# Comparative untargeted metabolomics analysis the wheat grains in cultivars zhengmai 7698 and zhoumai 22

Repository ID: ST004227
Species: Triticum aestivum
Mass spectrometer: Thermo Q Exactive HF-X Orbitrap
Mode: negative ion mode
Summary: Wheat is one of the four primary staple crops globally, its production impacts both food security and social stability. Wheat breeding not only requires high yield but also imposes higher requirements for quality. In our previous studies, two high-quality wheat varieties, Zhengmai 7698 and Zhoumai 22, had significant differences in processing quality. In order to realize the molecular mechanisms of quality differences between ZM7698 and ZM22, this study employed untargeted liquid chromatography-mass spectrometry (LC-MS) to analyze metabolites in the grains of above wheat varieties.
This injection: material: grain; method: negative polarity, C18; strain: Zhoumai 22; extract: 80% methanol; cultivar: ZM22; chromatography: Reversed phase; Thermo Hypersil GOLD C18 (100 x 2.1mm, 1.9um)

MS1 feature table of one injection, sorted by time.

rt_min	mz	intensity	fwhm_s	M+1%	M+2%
9.57	702.3211	1.6e6	5	-	-
9.58	634.3345	3.7e6	5	34	-
9.58	326.2700	2.7e6	4	22	-
9.59	395.3165	4.0e6	6	30	-
9.60	397.3323	6.3e6	5	28	-
9.60	409.2361	5.4e6	5	22	-
9.60	517.3379	3.0e6	5	25	-
9.60	1321.8896	2.0e6	6	86	76
9.60	465.3199	1.8e6	4	-	-
9.60	1209.8407	1.7e6	5	63	26
9.60	1061.6787	1.7e6	4	51	-
9.61	530.3022	6.7e6	6	-	-
9.61	481.2591	4.0e6	5	25	-
9.61	540.5622	2.9e6	4	-	-
9.61	818.5564	2.5e6	12	53	-
9.61	532.2988	2.5e6	6	29	-
9.61	1375.5986	2.3e6	6	-	-
9.61	540.0877	1.6e6	4	-	-
9.61	584.3575	1.3e6	6	-	-
9.62	1171.6379	8.0e6	5	61	24
9.62	1239.6245	5.8e6	5	46	23
9.62	1307.6114	4.0e6	5	56	22
9.62	598.2888	1.9e6	6	-	-
9.63	1480.9423	4.1e6	7	79	40
9.63	548.2971	2.4e6	8	31	-
9.63	224.0689	2.2e6	6	-	-
9.63	606.3081	1.5e6	6	-	-
9.64	540.3797	4.2e6	6	29	-
9.64	446.2890	2.3e6	5	46	-
9.64	531.3049	1.7e6	6	-	-
9.64	323.2591	1.7e6	5	-	-
9.64	1443.5863	1.6e6	6	72	-
9.64	491.3224	1.5e6	4	-	-
9.64	746.2995	1.4e6	9	-	-
9.64	1376.6010	1.3e6	6	60	-
9.65	880.2684	7.9e6	8	39	11
9.65	522.2843	2.5e6	6	28	-
9.65	659.3658	2.2e6	13	34	-
9.65	770.4985	1.8e6	8	50	-
9.65	726.6262	1.6e6	5	-	-
